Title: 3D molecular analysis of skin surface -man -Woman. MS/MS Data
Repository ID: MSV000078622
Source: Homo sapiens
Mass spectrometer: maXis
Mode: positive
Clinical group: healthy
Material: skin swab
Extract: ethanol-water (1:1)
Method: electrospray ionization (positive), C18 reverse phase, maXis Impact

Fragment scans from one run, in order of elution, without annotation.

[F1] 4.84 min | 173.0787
mass <- c(173.078, 130.009, 126.061, 153.966, 132.004, 152.066, 158.889)
abundance <- c(100, 57, 33, 26, 23, 23, 16)

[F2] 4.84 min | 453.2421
mass <- c(432.209, 243.159, 345.924, 451.260, 145.071, 284.967, 391.203, 309.133, 412.857, 295.206)
abundance <- c(100, 96, 91, 87, 85, 84, 84, 80, 80, 71)

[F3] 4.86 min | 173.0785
mass <- c(173.080, 130.009, 158.130, 152.071, 158.113, 115.039, 148.980, 144.972, 142.993, 132.005)
abundance <- c(100, 40, 26, 25, 24, 23, 22, 22, 21, 20)

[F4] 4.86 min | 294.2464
mass <- c(160.134, 142.125, 177.006, 213.941, 261.227, 235.045, 209.112, 159.957, 274.225, 122.100)
abundance <- c(100, 41, 29, 28, 28, 25, 24, 24, 24, 23)

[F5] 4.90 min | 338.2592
mass <- c(105.015, 313.216, 153.949, 287.030, 82.943, 209.086, 321.333, 319.217, 188.954, 243.060)
abundance <- c(100, 93, 69, 69, 67, 66, 66, 57, 55, 49)

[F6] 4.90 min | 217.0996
mass <- c(215.050, 158.957, 130.997, 178.005, 136.070, 215.120)
abundance <- c(100, 88, 84, 78, 73, 37)

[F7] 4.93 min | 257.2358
mass <- c(213.047, 169.015, 151.110, 190.187, 221.039, 121.102, 214.983, 141.022, 255.146, 117.093)
abundance <- c(100, 88, 84, 82, 82, 76, 71, 67, 59, 55)

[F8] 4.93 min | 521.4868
mass <- c(519.317, 517.935, 403.221, 484.085, 285.882, 226.169, 235.153, 366.014, 286.120, 355.179)
abundance <- c(100, 80, 65, 65, 63, 61, 61, 58, 56, 53)

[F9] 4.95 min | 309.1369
mass <- c(245.184, 293.220, 239.102, 157.106, 212.046, 147.086, 191.044, 223.118, 268.101, 128.062)
abundance <- c(100, 89, 85, 79, 79, 77, 77, 75, 75, 66)

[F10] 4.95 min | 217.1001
mass <- c(215.050, 203.913, 143.889, 134.961, 104.114, 174.008, 192.221)
abundance <- c(100, 74, 60, 55, 42, 38, 25)

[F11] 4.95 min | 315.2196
mass <- c(224.007, 298.263, 313.163, 310.033, 214.219, 276.958, 280.266, 295.080, 131.004, 295.225)
abundance <- c(100, 82, 80, 77, 71, 71, 71, 68, 64, 64)

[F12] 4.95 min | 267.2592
mass <- c(109.104, 219.117, 239.154, 251.194, 265.134, 131.002, 163.109, 265.251, 251.156)
abundance <- c(100, 45, 45, 44, 37, 36, 36, 35, 33)

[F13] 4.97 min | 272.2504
mass <- c(254.246, 231.943, 255.254, 111.950, 194.010, 207.048, 270.239, 112.994, 224.246, 195.006)
abundance <- c(100, 44, 42, 41, 36, 34, 34, 33, 32, 31)

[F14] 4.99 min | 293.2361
mass <- c(160.135, 273.179, 213.024, 147.113, 209.241, 142.128, 291.114, 120.149, 100.078, 102.097)
abundance <- c(100, 22, 20, 20, 19, 18, 18, 18, 17, 17)

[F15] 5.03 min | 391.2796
mass <- c(389.093, 149.028, 357.302, 279.155, 355.209, 150.036, 323.048, 389.256, 347.154, 355.262)
abundance <- c(100, 82, 74, 69, 62, 59, 59, 58, 56, 56)

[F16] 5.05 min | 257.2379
mass <- c(188.058, 237.222, 223.040, 196.000, 255.073, 135.053, 209.117, 179.141, 187.166, 240.214)
abundance <- c(100, 96, 82, 79, 79, 77, 77, 75, 75, 75)

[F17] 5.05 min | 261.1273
mass <- c(261.129, 242.152, 180.887, 223.130, 219.129, 238.112, 117.940, 241.023, 259.170, 125.022)
abundance <- c(100, 30, 27, 26, 26, 26, 25, 22, 22, 19)

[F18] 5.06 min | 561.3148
mass <- c(401.215, 543.318, 258.101, 191.099, 435.152, 356.219, 525.284, 526.315, 123.965, 507.507)
abundance <- c(100, 89, 83, 68, 64, 62, 60, 58, 56, 53)

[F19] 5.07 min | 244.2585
mass <- c(202.053, 123.998, 131.109, 176.043, 161.110, 105.068, 182.032, 183.099, 242.012, 192.135)
abundance <- c(100, 98, 98, 72, 68, 65, 62, 62, 60, 58)

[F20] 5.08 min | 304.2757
mass <- c(244.998, 285.236, 269.007, 286.275, 302.216, 244.888, 279.078, 269.220, 302.309, 234.981)
abundance <- c(100, 89, 86, 82, 75, 73, 70, 68, 61, 57)

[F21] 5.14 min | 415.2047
mass <- c(413.268, 298.013, 191.074, 220.128, 339.986, 135.083, 315.106, 279.151, 395.236, 373.987)
abundance <- c(100, 53, 43, 41, 39, 34, 34, 31, 30, 29)

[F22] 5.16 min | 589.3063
mass <- c(401.211, 173.077, 572.315, 553.303, 397.223, 384.201, 126.101, 413.936, 299.062, 519.729)
abundance <- c(100, 78, 63, 62, 61, 50, 46, 44, 43, 43)

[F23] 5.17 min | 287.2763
mass <- c(285.272, 259.086, 194.004, 240.837, 285.158, 229.057, 212.022, 253.185, 271.218, 191.975)
abundance <- c(100, 37, 31, 30, 27, 27, 26, 26, 26, 25)

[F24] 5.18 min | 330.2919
mass <- c(294.277, 211.209, 312.283, 155.104, 239.157, 150.092, 278.258, 302.154, 210.998, 314.220)
abundance <- c(100, 41, 35, 29, 25, 24, 24, 23, 21, 21)

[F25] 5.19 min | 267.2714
mass <- c(265.147, 265.118, 98.986, 163.002, 239.145, 205.156, 227.263, 259.192)
abundance <- c(100, 49, 43, 42, 41, 37, 23, 5)

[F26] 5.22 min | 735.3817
mass <- c(129.060, 110.059, 513.280, 727.825, 733.371, 427.226, 443.243, 732.315, 625.450, 433.228)
abundance <- c(100, 93, 87, 85, 83, 81, 80, 80, 78, 76)

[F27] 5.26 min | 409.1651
mass <- c(409.171, 223.135, 407.195, 287.053, 390.361, 337.788, 319.950, 407.247, 274.001, 407.291)
abundance <- c(100, 40, 38, 33, 31, 29, 26, 26, 22, 17)

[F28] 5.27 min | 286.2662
mass <- c(268.263, 238.251, 169.126, 167.147, 115.032, 135.018, 225.915, 214.088, 269.266, 121.097)
abundance <- c(100, 26, 19, 17, 17, 16, 16, 15, 15, 15)

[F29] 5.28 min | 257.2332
mass <- c(157.128, 224.049, 211.134, 122.102, 239.160, 255.273, 237.118, 216.969)
abundance <- c(100, 94, 88, 81, 81, 79, 77, 33)

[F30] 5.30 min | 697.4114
mass <- c(619.100, 187.229, 112.996, 575.193, 78.973, 539.856, 393.304, 417.004, 284.930, 509.324)
abundance <- c(100, 98, 91, 78, 73, 66, 64, 64, 62, 61)

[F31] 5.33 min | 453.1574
mass <- c(441.146, 413.265, 227.884, 329.883, 450.740, 302.105, 325.984, 251.143, 364.059, 322.969)
abundance <- c(100, 97, 81, 81, 78, 73, 73, 71, 71, 67)

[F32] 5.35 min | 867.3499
mass <- c(453.165, 454.171, 437.202, 438.213, 455.164, 454.210, 752.568, 527.215, 129.073, 517.962)
abundance <- c(100, 45, 36, 29, 28, 27, 23, 21, 20, 19)

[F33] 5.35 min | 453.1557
mass <- c(323.119, 351.189, 446.206, 313.966, 414.265, 142.088, 409.657, 363.179, 393.166, 202.990)
abundance <- c(100, 100, 98, 91, 89, 85, 83, 80, 80, 78)

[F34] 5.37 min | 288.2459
mass <- c(106.087, 227.200, 194.001, 215.997, 140.104, 286.131, 98.107, 268.257, 113.058, 144.102)
abundance <- c(100, 100, 52, 52, 49, 49, 47, 47, 43, 43)

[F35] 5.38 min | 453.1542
mass <- c(451.267, 419.283, 353.000, 323.216, 227.125, 371.241, 282.139, 364.162, 376.053, 451.227)
abundance <- c(100, 79, 75, 74, 72, 67, 65, 60, 58, 47)

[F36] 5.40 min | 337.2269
mass <- c(335.218, 103.929, 257.257, 296.099, 244.987, 265.114, 279.115, 275.195, 295.203, 231.053)
abundance <- c(100, 39, 39, 39, 37, 37, 37, 34, 34, 33)

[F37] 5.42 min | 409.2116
mass <- c(388.190, 407.203, 110.073, 227.905, 390.987, 182.085, 349.018, 133.023, 358.943)
abundance <- c(100, 96, 87, 81, 62, 32, 26, 11, 9)

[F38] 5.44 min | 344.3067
mass <- c(308.299, 326.308, 278.281, 258.165, 161.954, 304.119, 242.258, 282.834, 256.106, 309.295)
abundance <- c(100, 42, 40, 28, 27, 27, 27, 27, 25, 25)

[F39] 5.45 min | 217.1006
mass <- c(215.123, 174.991, 209.875, 137.971, 215.272)
abundance <- c(100, 98, 81, 60, 30)

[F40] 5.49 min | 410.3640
mass <- c(152.112, 147.081, 391.963, 328.969, 266.276, 333.144, 252.239, 302.939, 368.240, 253.140)
abundance <- c(100, 96, 93, 87, 84, 82, 77, 68, 68, 66)

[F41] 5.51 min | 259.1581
mass <- c(257.242, 207.028, 85.960, 257.299, 232.917, 217.095, 152.007, 223.052, 165.026, 218.981)
abundance <- c(100, 49, 43, 43, 42, 41, 39, 39, 37, 37)

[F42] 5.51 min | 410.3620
mass <- c(353.856, 302.116, 116.914, 209.086, 139.107, 370.926, 388.292, 373.260, 306.312, 259.173)
abundance <- c(100, 91, 90, 86, 81, 79, 79, 78, 74, 72)

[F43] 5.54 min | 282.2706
mass <- c(86.025, 276.167, 237.151, 240.238, 244.131, 159.143, 252.267, 243.010)
abundance <- c(100, 82, 75, 75, 61, 58, 49, 47)

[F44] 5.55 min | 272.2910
mass <- c(162.078, 230.944, 235.066, 264.182, 135.007, 191.107, 229.208, 253.115, 270.334, 141.109)
abundance <- c(100, 100, 98, 89, 87, 85, 85, 80, 76, 54)

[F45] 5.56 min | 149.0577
mass <- c(105.036, 107.073, 147.092, 136.112, 88.123, 112.980, 120.114, 104.051, 105.957, 121.093)
abundance <- c(100, 54, 53, 48, 42, 42, 39, 39, 39, 39)

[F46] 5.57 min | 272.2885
mass <- c(272.290, 245.021, 252.862, 131.002, 130.977, 188.036, 172.178, 171.083, 158.965, 189.030)
abundance <- c(100, 47, 46, 43, 41, 40, 38, 37, 34, 34)

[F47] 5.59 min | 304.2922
mass <- c(136.119, 286.278, 249.009, 204.848, 131.000, 147.115, 100.994, 115.036, 212.236, 262.325)
abundance <- c(100, 71, 70, 63, 62, 59, 58, 52, 41, 37)

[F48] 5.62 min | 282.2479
mass <- c(84.092, 182.059, 235.112, 175.126, 153.125, 265.182, 245.230, 147.118, 179.109, 280.160)
abundance <- c(100, 97, 90, 82, 80, 77, 73, 72, 70, 63)

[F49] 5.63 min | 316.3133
mass <- c(149.066, 278.148, 86.978, 276.944, 81.106, 249.041, 281.247, 257.928, 153.927, 286.353)
abundance <- c(100, 80, 63, 62, 60, 58, 58, 57, 53, 52)

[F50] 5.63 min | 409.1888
mass <- c(405.686, 294.943, 172.115, 362.981, 340.111, 407.187, 225.114, 216.928, 148.999, 239.129)
abundance <- c(100, 85, 84, 71, 68, 68, 66, 65, 63, 63)

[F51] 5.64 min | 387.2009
mass <- c(323.118, 191.106, 117.994, 227.131, 78.878, 321.019, 136.925, 294.215, 305.123, 201.143)
abundance <- c(100, 57, 39, 39, 37, 37, 33, 33, 31, 31)

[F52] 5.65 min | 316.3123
mass <- c(98.990, 222.147, 125.136, 129.993, 275.113, 299.172, 255.982, 150.070, 314.118, 165.133)
abundance <- c(100, 98, 96, 94, 94, 94, 87, 83, 74, 70)

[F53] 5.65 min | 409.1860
mass <- c(306.034, 241.938, 407.215, 323.119, 348.014, 366.158, 128.953, 345.206, 344.120, 377.320)
abundance <- c(100, 94, 91, 89, 74, 72, 66, 66, 62, 62)

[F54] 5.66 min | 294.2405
mass <- c(160.134, 235.081, 236.995, 205.199, 160.890, 161.140, 195.991, 286.871, 142.125, 252.916)
abundance <- c(100, 33, 31, 30, 29, 27, 26, 23, 18, 18)

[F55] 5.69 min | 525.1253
mass <- c(433.124, 421.940, 155.948, 507.342, 156.065, 430.956, 448.672, 306.957, 518.251, 523.244)
abundance <- c(100, 98, 94, 94, 92, 88, 88, 86, 86, 84)

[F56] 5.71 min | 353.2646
mass <- c(311.122, 276.028, 290.968, 329.175, 351.274, 337.243, 177.027, 305.957, 263.229, 313.135)
abundance <- c(100, 51, 43, 42, 39, 37, 36, 36, 31, 28)

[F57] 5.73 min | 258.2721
mass <- c(199.150, 240.271, 196.214, 191.086, 85.990, 94.992, 223.046, 182.129, 211.108, 206.107)
abundance <- c(100, 100, 89, 87, 85, 79, 79, 72, 70, 62)

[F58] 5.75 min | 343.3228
mass <- c(282.279, 283.277, 274.002, 326.313, 307.267, 246.279, 286.713, 263.242, 189.115, 255.228)
abundance <- c(100, 78, 70, 62, 52, 48, 39, 38, 37, 37)

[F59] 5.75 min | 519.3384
mass <- c(519.342, 477.000, 190.882, 517.279, 305.021, 393.218, 229.929, 184.086, 198.989, 423.335)
abundance <- c(100, 45, 32, 32, 31, 28, 28, 27, 27, 27)

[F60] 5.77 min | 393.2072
mass <- c(391.313, 274.707, 298.941, 355.854, 335.965, 113.134, 339.135, 230.886, 210.114, 323.155)
abundance <- c(100, 77, 77, 73, 72, 70, 70, 66, 62, 59)

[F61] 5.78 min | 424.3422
mass <- c(320.297, 262.328, 203.021, 323.294, 424.346, 164.798, 338.209, 399.151, 109.102, 373.141)
abundance <- c(100, 32, 32, 30, 29, 28, 28, 27, 27, 25)

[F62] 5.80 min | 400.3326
mass <- c(171.143, 365.671, 259.137, 233.157, 315.226, 359.169, 225.036, 274.839, 338.871, 398.296)
abundance <- c(100, 98, 96, 87, 76, 67, 64, 64, 64, 64)

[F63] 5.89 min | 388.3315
mass <- c(269.249, 386.193, 337.210, 175.975, 299.165, 346.872, 367.172, 118.089, 356.181, 363.163)
abundance <- c(100, 37, 32, 28, 27, 26, 25, 24, 24, 22)

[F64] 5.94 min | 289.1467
mass <- c(273.223, 167.010, 140.108, 240.927, 190.066, 234.730, 274.218, 233.093, 187.131, 242.976)
abundance <- c(100, 76, 71, 68, 67, 67, 66, 62, 61, 57)

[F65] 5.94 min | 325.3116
mass <- c(285.277, 325.316, 267.280, 281.292, 131.086, 111.090, 142.945, 282.259, 281.256, 317.066)
abundance <- c(100, 53, 48, 46, 27, 26, 25, 24, 23, 23)

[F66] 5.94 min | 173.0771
mass <- c(173.081, 132.006, 130.966, 136.024, 155.069, 127.120, 128.983, 106.990, 114.063)
abundance <- c(100, 19, 18, 16, 15, 15, 14, 14, 5)

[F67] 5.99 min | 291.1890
mass <- c(160.137, 237.124, 198.092, 144.103, 99.947, 289.205, 273.219, 206.044, 134.104, 138.004)
abundance <- c(100, 55, 49, 47, 45, 40, 38, 34, 32, 30)

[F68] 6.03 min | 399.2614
mass <- c(296.294, 357.146, 297.293, 320.139, 289.933, 358.147, 329.251, 113.071, 308.951, 359.000)
abundance <- c(100, 74, 59, 53, 46, 43, 40, 38, 38, 38)

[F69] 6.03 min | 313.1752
mass <- c(249.905, 237.118, 281.056, 295.233, 135.067, 217.162, 308.986, 272.265, 253.774, 253.162)
abundance <- c(100, 98, 68, 67, 62, 55, 52, 47, 45, 42)

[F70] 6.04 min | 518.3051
mass <- c(250.903, 154.078, 221.764, 308.189, 515.771, 499.531, 100.980, 475.336, 320.912, 278.224)
abundance <- c(100, 89, 89, 87, 87, 85, 84, 82, 76, 73)

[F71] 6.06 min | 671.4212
mass <- c(632.356, 669.334, 107.960, 196.075, 367.908, 354.118, 498.210, 552.309, 533.787, 333.162)
abundance <- c(100, 73, 62, 61, 57, 56, 55, 55, 54, 52)

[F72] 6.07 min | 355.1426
mass <- c(313.180, 338.339, 285.326, 301.103, 339.336, 144.085, 275.073, 296.284, 353.204, 310.008)
abundance <- c(100, 60, 41, 41, 40, 38, 37, 37, 37, 37)

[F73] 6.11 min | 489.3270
mass <- c(128.838, 173.080, 487.299, 273.060, 487.383, 365.153, 369.241, 473.013, 408.131, 413.164)
abundance <- c(100, 89, 89, 85, 83, 81, 75, 75, 74, 74)

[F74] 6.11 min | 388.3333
mass <- c(283.260, 267.221, 347.268, 117.095, 242.973, 348.921, 228.061, 236.971, 281.030, 329.023)
abundance <- c(100, 42, 41, 38, 38, 37, 36, 35, 35, 35)

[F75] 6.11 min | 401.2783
mass <- c(283.266, 135.016, 399.306, 296.297, 353.953, 341.952, 240.235, 283.155, 399.223, 359.132)
abundance <- c(100, 82, 80, 78, 77, 69, 66, 66, 66, 58)

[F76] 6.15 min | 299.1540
mass <- c(125.098, 257.165, 275.268, 219.217, 181.053, 229.033, 147.098, 171.023, 149.135, 93.074)
abundance <- c(100, 86, 76, 74, 72, 72, 71, 71, 69, 67)

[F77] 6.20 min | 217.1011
mass <- c(217.105, 215.129, 164.145, 177.957, 100.990, 204.171)
abundance <- c(100, 15, 14, 13, 9, 8)

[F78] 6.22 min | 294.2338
mass <- c(160.133, 130.893, 96.091, 142.125, 121.104, 235.051, 162.144, 277.213, 112.958, 160.986)
abundance <- c(100, 60, 52, 52, 44, 44, 43, 40, 37, 34)

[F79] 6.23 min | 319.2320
mass <- c(160.139, 108.088, 188.131, 135.991, 219.123, 230.083, 317.207, 193.996, 277.190, 317.091)
abundance <- c(100, 94, 86, 84, 84, 82, 82, 76, 76, 69)

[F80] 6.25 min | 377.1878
mass <- c(297.239, 298.241, 275.932, 306.960, 375.118, 177.128, 337.173, 342.295, 274.869, 375.193)
abundance <- c(100, 41, 25, 24, 22, 21, 20, 20, 20, 19)

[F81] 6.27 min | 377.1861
mass <- c(297.240, 298.242, 317.900, 375.208, 135.002, 198.056, 291.946, 300.037, 257.031, 334.017)
abundance <- c(100, 81, 45, 43, 38, 34, 34, 28, 16, 7)

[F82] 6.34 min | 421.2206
mass <- c(341.266, 379.209, 271.110, 342.261, 381.153, 419.250, 418.297, 419.319, 208.212, 417.337)
abundance <- c(100, 53, 51, 51, 51, 48, 45, 43, 42, 39)

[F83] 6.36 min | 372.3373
mass <- c(283.261, 327.300, 310.313, 246.113, 225.087, 121.099, 109.104, 335.991, 268.149, 201.871)
abundance <- c(100, 25, 24, 24, 21, 21, 21, 20, 19, 19)

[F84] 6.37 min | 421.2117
mass <- c(341.263, 342.268, 408.895, 149.023, 284.161, 309.003, 319.968, 341.150, 405.361, 181.777)
abundance <- c(100, 21, 14, 12, 11, 11, 11, 11, 10, 9)

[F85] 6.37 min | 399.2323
mass <- c(319.283, 151.097, 321.283, 283.269, 320.286, 133.086, 199.076, 388.237, 366.028, 301.276)
abundance <- c(100, 28, 23, 22, 19, 16, 15, 15, 15, 13)

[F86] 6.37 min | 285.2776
mass <- c(283.266, 200.812, 121.069, 201.198, 237.216, 113.138, 162.882, 107.050, 215.199, 158.118)
abundance <- c(100, 80, 70, 70, 66, 65, 64, 53, 53, 47)

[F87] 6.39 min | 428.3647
mass <- c(309.281, 310.286, 215.059, 186.117, 284.305, 385.704, 95.054, 395.058, 399.322, 226.954)
abundance <- c(100, 33, 30, 26, 26, 25, 24, 24, 24, 23)

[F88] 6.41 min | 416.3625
mass <- c(297.282, 165.095, 397.213, 333.250, 349.732, 205.992, 298.279, 139.975, 281.030, 360.990)
abundance <- c(100, 83, 73, 69, 63, 59, 59, 58, 58, 58)

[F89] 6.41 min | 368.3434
mass <- c(327.199, 225.272, 97.103, 325.072, 318.116, 213.070, 310.324, 333.944, 328.221, 226.058)
abundance <- c(100, 63, 60, 60, 56, 55, 55, 53, 52, 46)

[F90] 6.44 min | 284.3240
mass <- c(241.248, 269.190, 188.039, 223.162, 281.747, 222.019, 135.116, 182.876, 239.132, 123.114)
abundance <- c(100, 85, 82, 82, 82, 78, 76, 69, 69, 67)

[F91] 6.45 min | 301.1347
mass <- c(301.138, 256.106, 281.233, 259.259, 286.285, 136.126, 239.129, 246.072, 140.066, 207.004)
abundance <- c(100, 30, 24, 24, 23, 23, 23, 23, 22, 22)

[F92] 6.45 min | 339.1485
mass <- c(205.992, 337.185, 301.150, 314.753, 190.893, 142.943, 309.171, 337.108, 249.044, 260.870)
abundance <- c(100, 90, 79, 78, 65, 63, 63, 49, 44, 44)

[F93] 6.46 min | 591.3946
mass <- c(588.055, 416.861, 168.108, 137.061, 448.917, 588.775, 309.224, 315.170, 133.087, 309.273)
abundance <- c(100, 88, 70, 68, 62, 61, 60, 60, 57, 57)

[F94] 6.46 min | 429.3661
mass <- c(309.278, 143.114, 111.088, 351.158, 411.196, 98.913, 291.277, 391.967, 111.117, 401.089)
abundance <- c(100, 11, 10, 9, 9, 8, 8, 8, 8, 8)

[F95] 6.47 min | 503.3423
mass <- c(423.179, 250.799, 485.385, 125.098, 177.111, 442.112, 501.351, 287.968, 415.919, 465.203)
abundance <- c(100, 76, 59, 57, 55, 55, 55, 54, 54, 52)

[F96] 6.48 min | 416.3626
mass <- c(297.278, 298.280, 191.790, 334.184, 293.131, 333.145, 332.883, 229.075, 161.165, 125.131)
abundance <- c(100, 17, 15, 15, 13, 13, 13, 12, 12, 11)

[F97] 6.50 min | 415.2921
mass <- c(297.278, 413.256, 218.799, 282.730, 363.205, 149.960, 301.141, 261.160, 253.251, 319.879)
abundance <- c(100, 34, 28, 24, 24, 23, 23, 23, 22, 22)

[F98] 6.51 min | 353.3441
mass <- c(123.061, 310.334, 350.708, 323.230, 111.094, 141.102, 207.191, 351.186, 98.903, 181.168)
abundance <- c(100, 84, 76, 75, 66, 66, 66, 66, 63, 63)

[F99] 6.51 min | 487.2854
mass <- c(485.288, 407.334, 301.182, 124.085, 125.098, 134.090, 442.276, 239.865, 383.160, 239.151)
abundance <- c(100, 66, 39, 31, 31, 31, 31, 29, 28, 27)

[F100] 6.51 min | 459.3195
mass <- c(326.128, 457.326, 425.779, 457.275, 132.993, 376.972, 411.298, 284.046, 372.161, 394.173)
abundance <- c(100, 77, 72, 72, 67, 66, 64, 62, 61, 59)
